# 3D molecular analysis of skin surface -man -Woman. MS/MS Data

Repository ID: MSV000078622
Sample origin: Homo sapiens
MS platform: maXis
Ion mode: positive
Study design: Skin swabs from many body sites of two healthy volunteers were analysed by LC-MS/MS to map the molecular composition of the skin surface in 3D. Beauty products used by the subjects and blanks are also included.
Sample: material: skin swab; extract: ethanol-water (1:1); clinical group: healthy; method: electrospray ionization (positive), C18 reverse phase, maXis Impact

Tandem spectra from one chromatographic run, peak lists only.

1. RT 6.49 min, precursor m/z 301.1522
245.083:100 122.994:95 155.068:90 245.158:89 169.147:77 119.017:71 171.141:71 265.254:65 209.053:63 205.198:61 151.010:55 283.266:45 109.100:44 285.263:44 106.942:35

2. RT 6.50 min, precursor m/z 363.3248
301.135:100 232.030:62 302.147:62 329.248:59 161.095:54 189.155:52 202.125:51 293.267:47 361.228:47 204.079:45 234.196:44 352.168:44 276.263:41 346.243:41 297.959:39 319.183:39 233.077:36 133.088:35 361.173:34 323.149:33 265.254:26 245.230:14

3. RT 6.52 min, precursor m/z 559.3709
397.220:100 541.328:91 415.223:84 227.130:67 398.222:66 371.248:58 123.054:47 542.330:47 557.331:46 460.783:43 95.082:42 399.221:42 537.801:42 372.255:41 148.124:40 416.223:40 233.162:40 153.089:38 279.168:38 235.133:36 403.231:36 461.916:36

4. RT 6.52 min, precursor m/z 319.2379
176.110:100 242.071:87 283.732:81 317.116:81 303.214:67 245.062:65 299.186:59 257.123:57 261.169:57 317.206:56 316.681:38 296.881:35

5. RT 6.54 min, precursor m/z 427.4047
324.326:100 325.328:24 249.094:7 131.091:7 326.326:6 154.931:6 341.222:6 347.178:6 149.099:5 158.996:5 199.995:5 324.195:5 310.299:5 391.344:5 269.102:5 348.235:5 390.305:5 296.193:4 342.223:4 324.116:4 359.024:4 409.337:4

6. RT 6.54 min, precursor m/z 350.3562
167.998:100 227.220:96 138.056:89 301.083:85 309.246:81 330.395:80 331.245:68 281.184:63 302.968:61 200.023:57 259.090:56 278.261:56 233.187:50 244.159:48 296.703:30 314.151:26

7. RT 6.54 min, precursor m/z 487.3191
407.336:100 485.288:38 487.321:30 408.335:20 244.141:17 292.154:17 147.974:16 227.160:16 113.139:16 299.249:15 133.088:15 356.281:14 232.109:13 143.088:13 401.272:13 237.160:13 239.147:13 125.104:12 131.139:12 303.287:12 167.037:12 109.104:12

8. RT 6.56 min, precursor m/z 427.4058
324.325:100 325.329:37 309.280:23 301.066:15 252.194:13 324.370:13 121.101:13 221.136:13 223.200:13 318.355:13 156.944:12 420.224:12 146.869:11 425.347:11 107.095:11 422.254:11 384.191:11 425.302:11 110.089:10 283.086:10 263.820:10 222.823:9

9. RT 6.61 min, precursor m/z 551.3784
474.344:100 473.344:92 320.724:43 201.164:36 548.365:34 303.136:32 545.852:32 215.093:31 527.311:30 137.967:29 472.481:29 548.976:29 249.088:28 528.308:27 353.267:27 457.155:27 463.260:27 466.255:27 100.044:26 289.886:26 385.202:26 451.378:26

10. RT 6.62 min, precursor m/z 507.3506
505.314:100 111.040:79 245.869:74 421.227:69 366.263:63 488.292:62 401.120:59 192.888:57 183.092:53 291.097:53 485.789:53 431.939:52 452.313:52 155.066:51 203.063:51 233.062:51 341.196:51 409.244:51 177.110:49 449.359:48 344.320:47 151.111:45

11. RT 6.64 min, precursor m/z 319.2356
175.111:100 317.202:81 253.983:65 269.070:65 317.071:65 224.156:63 125.053:29 230.188:25 280.090:23

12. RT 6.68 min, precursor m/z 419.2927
293.131:100 388.781:69 417.072:68 384.777:63 211.058:60 118.087:56 149.029:54 223.072:53 317.213:51 367.971:51 114.897:49 318.803:49 417.137:49 291.073:48 403.727:47 347.188:46 358.093:46 416.374:45 235.062:44 344.265:44 353.237:44 289.182:43

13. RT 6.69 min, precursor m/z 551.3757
548.822:100 529.305:88 459.345:83 448.988:80 155.092:79 109.100:77 496.280:77 365.189:76 391.304:76 171.133:73 193.150:73 226.070:73 243.118:73 190.043:71 141.048:70 407.001:70 409.445:70 498.304:68 548.361:67 146.091:65 209.053:64 324.779:64

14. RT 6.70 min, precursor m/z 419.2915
417.376:100 230.146:79 132.112:78 278.218:75 231.143:73 131.082:72 380.250:70 379.192:69 399.309:69 412.290:67 295.190:66 338.192:66 227.130:64 269.145:61 321.188:60 152.150:58 377.199:58 398.391:58 232.094:55 416.365:55 235.133:54 326.075:54

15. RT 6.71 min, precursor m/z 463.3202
424.270:100 433.252:100 139.044:92 183.112:87 292.202:87 127.037:86 221.168:86 316.993:84 435.205:79 358.192:73 385.295:73 382.088:71 336.168:70 241.994:67 111.968:65 133.085:65 461.284:62 460.280:60 461.438:60 133.964:59 400.925:59 349.190:57

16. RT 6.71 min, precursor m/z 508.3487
155.070:100 253.144:100 287.172:89 193.126:83 442.221:79 429.334:76 505.308:76 418.060:73 177.116:71 424.236:71 243.112:70 424.703:68 485.316:68 449.849:67 119.082:65 211.168:65 259.112:63 321.181:63 505.351:63 338.137:62 375.184:62 494.354:62

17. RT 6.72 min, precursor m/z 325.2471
203.114:100 279.102:93 293.292:93 282.329:92 285.273:88 268.156:83 306.254:83 107.968:80 200.110:80 283.163:78 303.294:76 311.163:76 165.075:75 285.122:73 149.155:70 307.840:70 316.696:70 227.091:68 267.264:68 133.099:66 205.164:66 323.210:64

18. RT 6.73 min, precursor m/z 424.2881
364.312:100 179.110:83 317.075:75 413.271:68 414.734:68 133.083:65 365.277:63 365.209:60 385.253:60 177.113:59 400.271:59 318.185:57 180.148:56 353.087:56 390.675:56 406.323:56 195.139:53 245.186:53 388.255:53 400.152:53 406.251:53 421.287:53

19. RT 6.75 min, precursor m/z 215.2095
212.204:100 126.966:73 202.136:64 213.075:63 213.133:61 104.998:49

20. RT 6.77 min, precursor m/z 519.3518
517.373:100 102.066:42 455.260:42 479.075:42 199.115:40 317.068:40 228.138:39 303.914:38 516.272:38 510.736:36 333.208:35 298.176:34 508.328:34 474.404:34 511.766:33 249.182:32 290.219:32 336.095:32 341.196:32 495.257:32 236.116:30 358.241:30

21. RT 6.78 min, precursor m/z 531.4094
528.793:100 321.945:85 283.271:81 435.799:81 471.150:77 529.308:74 323.772:73 512.789:65 515.320:64 388.761:60 423.232:60 210.919:56 242.142:56 227.121:55 349.120:54 415.257:54 109.066:53 209.108:53 399.178:53 283.143:51 529.357:50 189.038:49

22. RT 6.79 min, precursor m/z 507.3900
505.314:100 167.089:72 155.102:70 133.090:67 263.232:58 491.385:58 166.089:57 428.204:57 475.319:57 499.300:57 211.067:55 307.184:55 484.282:55 177.114:53 283.260:53 485.829:52 188.103:50 416.991:50 147.157:49 394.207:48 143.115:47 155.085:47

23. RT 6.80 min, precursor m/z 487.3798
485.330:100 162.082:88 464.190:88 251.954:79 204.959:76 232.133:76 207.207:71 303.134:71 432.274:71 440.522:70 109.977:68 129.037:68 413.260:68 453.770:68 144.078:67 306.149:67 359.220:67 485.285:65 240.982:64 251.184:64 289.202:64 376.966:62

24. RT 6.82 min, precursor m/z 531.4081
529.346:100 529.296:87 145.080:75 189.114:68 265.147:68 160.122:67 497.837:67 177.115:66 93.073:63 450.279:63 529.823:63 109.100:62 149.009:62 255.235:62 119.082:61 414.256:61 95.024:59 277.246:58 354.258:58 170.088:57 262.135:53 191.175:51

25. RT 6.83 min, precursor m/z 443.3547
441.245:100 212.930:90 441.362:88 355.702:86 351.372:85 363.708:83 366.689:83 119.086:81 396.716:78 385.175:74 303.186:72 201.048:71 253.108:69 122.067:64 191.178:64 336.861:62 401.255:60 326.931:59 359.035:59 264.917:57 267.095:57 144.126:55

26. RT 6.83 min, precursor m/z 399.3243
363.207:100 397.297:87 95.046:79 267.160:75 140.074:71 301.052:69 380.293:69 184.939:67 355.991:67 355.150:65 296.309:62 207.889:60 289.165:60 299.152:60 295.042:46 317.383:37 320.293:31

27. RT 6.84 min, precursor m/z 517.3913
515.363:100 514.791:53 356.018:48 497.383:47 356.093:45 464.267:42 314.913:39 170.078:37 269.801:37 283.261:37 430.237:36 166.084:36 247.244:36 197.979:35 173.092:34 347.155:34 258.987:34 347.188:34 415.261:34 415.703:34 463.192:34 107.964:33

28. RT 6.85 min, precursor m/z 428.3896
311.292:100 312.302:15 243.118:13 279.185:13 123.118:12 192.015:12 370.192:12 426.290:12 139.838:11 151.081:11 244.206:11 324.356:10 194.100:10 286.828:10 352.792:10 121.097:9 363.731:9 369.029:9 388.220:9 225.759:9 300.368:9 309.277:9

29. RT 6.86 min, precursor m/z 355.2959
151.846:100 281.103:100 317.216:93 349.328:89 244.925:87 313.290:87 119.080:85 312.671:85 331.305:85 97.104:83 145.102:83 296.336:83 340.348:83 194.961:80 271.871:78 319.261:72 332.308:72 337.196:68 353.353:68 296.230:59 303.297:59 353.259:59

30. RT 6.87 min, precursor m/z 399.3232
214.055:100 163.074:85 397.390:80 383.299:79 223.206:77 141.096:74 397.272:72 396.764:70 397.246:69 353.428:67 375.222:67 397.335:66 381.225:61 335.296:59 355.207:59 359.198:57 296.878:56 136.047:54 340.950:54 343.217:54 311.310:51 275.195:46

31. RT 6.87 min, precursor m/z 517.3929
515.369:100 177.108:50 503.007:50 157.953:48 107.089:46 479.031:46 240.991:44 206.780:43 279.720:43 481.177:42 273.047:40 283.260:40 502.319:39 467.231:37 92.026:36 181.049:35 487.295:35 514.349:35 266.165:34 370.269:33 507.803:33 365.707:32

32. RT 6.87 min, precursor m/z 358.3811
340.359:100 280.970:59 163.074:55 333.371:52 356.284:51 206.151:48 303.300:46 315.295:43 299.255:38 355.278:37 356.172:37 250.094:30 280.257:29 298.956:28 321.249:26 249.723:21 340.807:17 308.368:15

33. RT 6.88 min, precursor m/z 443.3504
441.777:100 385.189:95 241.050:86 304.122:86 434.242:85 381.201:75 427.358:75 309.281:71 227.055:68 264.985:68 335.223:68 184.071:64 247.244:64 340.208:64 387.119:61 393.200:61 158.083:58 409.172:58 264.321:56 385.159:56 290.229:53 407.286:53

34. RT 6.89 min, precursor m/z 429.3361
311.293:100 312.299:20 299.197:19 222.933:18 319.204:17 191.192:17 397.331:17 373.693:16 123.087:16 329.158:15 359.024:15 393.484:15 427.241:15 133.078:14 221.145:14 275.281:14 245.046:14 265.254:14 426.476:14 345.241:13 299.951:13 94.090:12

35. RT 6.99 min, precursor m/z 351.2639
259.137:100 279.244:91 305.255:91 95.088:89 318.682:70 331.303:70 349.198:70 289.084:68 79.110:66 313.220:66 331.208:61 211.975:59 349.267:55 331.259:48 221.150:46 281.731:41 328.299:39 218.174:16 325.728:9

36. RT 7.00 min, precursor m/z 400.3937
339.268:100 311.291:64 281.241:41 229.078:33 314.203:32 195.105:31 398.295:30 338.345:28 137.960:28 334.152:28 392.706:26 343.217:26 315.153:25 319.723:25 323.056:25 381.236:25 204.028:24 247.833:24 255.231:24 340.281:24 93.071:24 163.115:24

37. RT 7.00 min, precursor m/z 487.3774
485.325:100 373.219:75 161.118:61 449.966:60 484.329:60 485.295:60 287.199:57 333.207:57 452.312:56 354.944:55 369.243:55 255.226:54 318.085:54 438.782:51 153.104:50 155.105:49 471.365:49 485.205:49 363.320:48 424.321:46 426.274:46 239.129:44

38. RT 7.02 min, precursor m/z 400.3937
311.291:100 144.078:55 211.214:50 312.320:50 284.155:50 351.179:47 348.235:46 124.051:45 125.060:45 313.315:43 270.102:42 312.298:42 213.075:41 287.054:40 343.162:40 228.061:39 347.322:38 398.716:38 398.748:38 214.052:36 245.885:36 239.206:35

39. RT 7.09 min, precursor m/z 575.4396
570.421:100 125.138:93 413.405:77 255.240:68 567.316:66 247.209:62 266.168:62 485.705:62 495.269:62 337.182:60 346.221:60 413.361:60 494.322:59 536.596:58 559.371:58 573.414:58 102.068:55 231.918:53 166.097:52 572.344:51 504.247:49 176.031:48

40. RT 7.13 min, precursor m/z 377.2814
137.101:100 278.045:75 375.210:72 139.098:68 375.110:68 281.203:66 155.139:60 375.243:60 293.097:47 164.143:43 175.037:41 365.981:23

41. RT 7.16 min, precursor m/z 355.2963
313.293:100 331.307:90 144.071:83 253.254:79 336.295:76 263.112:75 163.835:73 295.313:73 342.200:73 314.309:68 108.998:67 237.120:67 313.107:64 256.960:62 263.229:60 228.979:57 319.297:57 199.086:56 337.223:54 309.900:51 315.213:51 353.166:48

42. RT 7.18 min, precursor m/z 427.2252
425.324:100 267.121:78 289.162:71 312.214:68 347.252:64 391.328:60 398.200:60 135.005:56 232.840:56 177.086:55 211.139:55 211.093:51 311.307:51 347.300:51 425.273:51 359.220:48 137.098:47 365.247:47 382.236:45 117.075:44 131.086:44 348.265:42

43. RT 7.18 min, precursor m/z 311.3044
293.251:100 267.287:88 309.130:84 271.261:82 280.197:77 181.161:75 237.218:73 265.134:71 135.044:68 227.229:68 163.150:64 253.178:61 164.153:59 219.210:57 309.162:55 259.234:50 177.166:39 245.816:34 309.326:32

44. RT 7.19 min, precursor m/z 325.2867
305.175:100 203.066:83 317.188:69 143.026:67 181.156:64 199.106:62 134.102:61 177.166:59 252.239:59 207.210:56 284.131:56 307.260:50 98.983:48 249.182:42 322.391:41

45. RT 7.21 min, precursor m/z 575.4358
573.364:100 311.296:82 376.943:69 530.849:61 549.307:60 561.653:59 441.304:58 285.176:57 147.079:56 207.098:56 462.247:55 573.843:55 572.005:51 291.216:49 492.183:46 199.126:45 349.205:45 327.283:44 427.397:44 516.309:44 119.084:43 510.465:43

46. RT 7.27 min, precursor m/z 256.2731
134.051:100 254.132:76 104.048:75 214.985:66 167.894:59 213.165:56 233.901:55 254.161:55 177.160:51 149.131:49 220.902:49 154.996:48 177.025:44 197.254:42 185.001:39 219.213:39 253.843:35 214.932:20

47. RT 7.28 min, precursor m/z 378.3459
376.255:100 123.118:96 376.126:96 369.710:82 175.037:80 132.091:79 225.083:79 153.089:75 196.124:75 219.022:71 337.131:70 173.081:66 297.193:64 301.884:62 289.256:54 223.203:50 350.009:48 267.153:46 376.155:38

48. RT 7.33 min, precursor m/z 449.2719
369.297:100 370.298:25 447.291:20 447.215:15 422.119:14 311.328:13 447.358:13 239.067:12 343.885:12 446.398:12 263.193:12 299.786:11 332.271:10 408.786:9 261.910:9 336.222:8 365.224:8 211.139:8 367.693:7 368.888:7 446.298:6 428.361:6

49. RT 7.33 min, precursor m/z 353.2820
338.341:100 321.315:30 254.246:24 218.171:19 123.118:18 311.202:18 195.166:17 113.083:15 255.066:14 198.180:13 196.997:13 170.156:13 303.675:12 313.728:12 331.302:12 111.121:12 295.296:12 333.298:12 351.291:12 121.101:12 303.316:12 313.289:12

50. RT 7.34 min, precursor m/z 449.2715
369.295:100 449.267:27 232.124:19 107.086:18 370.313:18 284.181:16 127.149:15 379.288:15 227.196:14 370.882:13 447.317:13 151.023:13 221.139:13 385.304:13 431.311:13 164.097:12 175.121:12 447.293:12 407.310:12 372.697:11 445.327:11 354.071:11

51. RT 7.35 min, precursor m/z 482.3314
444.386:100 480.343:97 262.019:95 467.214:93 471.309:93 479.828:93 470.787:85 135.007:82 245.152:80 291.240:78 385.183:78 197.117:75 247.141:72 123.118:67 353.858:67 473.238:65 472.325:62 309.200:60 214.116:58 267.163:58 370.790:58 335.274:52

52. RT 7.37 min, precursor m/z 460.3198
449.295:100 189.125:96 261.182:91 385.343:86 403.271:82 77.981:80 439.337:79 254.986:77 366.198:77 457.351:77 287.202:75 347.155:73 339.349:71 380.684:68 439.228:68 311.187:64 443.308:62 443.338:62 458.300:62 449.810:61 458.108:61 457.316:57

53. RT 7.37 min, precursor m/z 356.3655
338.340:100 339.340:62 331.303:49 97.105:31 121.105:28 292.927:28 288.174:26 341.332:26 290.205:26 227.931:25 295.189:25 295.306:25 255.266:24 227.037:23 273.238:22 303.303:22 321.325:22 240.228:21 333.305:21 99.059:20 187.053:19 215.084:19

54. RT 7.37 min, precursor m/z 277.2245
275.111:100 233.062:78 193.009:68 217.114:63 218.077:60 254.072:60 161.130:58 211.017:58 261.256:58 275.152:58 176.938:53 257.966:40 137.140:25 84.073:10

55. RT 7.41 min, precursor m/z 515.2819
142.938:100 513.324:68 371.258:53 402.129:52 512.304:52 457.333:49 163.155:43 351.178:42 411.321:42 143.930:41 343.128:40 131.075:39 276.061:39 460.881:39 387.287:38 177.105:37 509.988:37 295.193:36 369.247:36 109.064:35 313.177:35 445.204:35

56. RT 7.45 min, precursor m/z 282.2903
243.228:100 265.246:60 247.245:55 248.240:40 247.275:37 149.131:36 266.259:35 141.126:32 125.885:31 101.029:31 100.073:30 109.100:29 166.990:28 142.129:28 122.101:27 205.202:27 95.084:26 143.129:26 166.166:26 137.132:26 150.148:26 263.090:26

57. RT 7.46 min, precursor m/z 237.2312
219.213:100 165.172:53 178.171:52 121.095:45 198.907:37 229.910:34 149.009:33 219.175:30 155.070:29

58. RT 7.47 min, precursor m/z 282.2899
247.244:100 244.227:74 139.110:70 169.197:70 193.106:66 198.183:66 185.042:60 203.187:60 114.094:57 265.244:57 136.119:55 149.135:55 243.228:55 195.180:54 257.184:54 95.090:53 142.118:53 97.102:49 123.116:49 170.816:47 128.105:45 156.137:37

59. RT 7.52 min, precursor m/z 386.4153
384.193:100 368.383:48 338.368:31 352.773:31 173.076:28 339.342:28 324.359:27 301.076:24 371.246:24 369.382:24 370.261:23 292.832:22 322.345:22 265.234:22 345.248:22 272.067:21 81.028:20 384.320:20 280.273:19 365.384:19 241.038:18 351.384:18

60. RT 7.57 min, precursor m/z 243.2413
241.133:100 188.182:64 205.189:61 187.159:55 173.152:48 149.133:46 159.135:46 241.170:46 129.979:44 223.209:44 185.009:43 103.076:33 225.149:26 153.133:22 169.160:15

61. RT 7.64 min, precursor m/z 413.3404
411.341:100 139.046:82 407.185:72 247.122:65 342.719:63 411.203:61 232.000:59 277.803:56 160.071:55 411.378:54 394.400:52 350.236:51 411.247:51 349.179:49 268.263:46 411.296:44 301.207:38 351.160:34 251.029:32 319.304:30 320.197:28 305.804:24

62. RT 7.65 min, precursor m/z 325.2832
199.165:100 229.153:95 105.912:86 323.267:79 216.189:78 284.903:76 313.192:76 195.809:74 307.222:66 285.011:64 119.921:62 289.805:60 123.116:59 320.361:59 322.023:52 243.879:50 313.896:34 233.916:19

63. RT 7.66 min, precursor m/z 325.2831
285.276:100 222.998:58 95.999:53 166.996:45 194.003:43 322.284:35 216.988:17
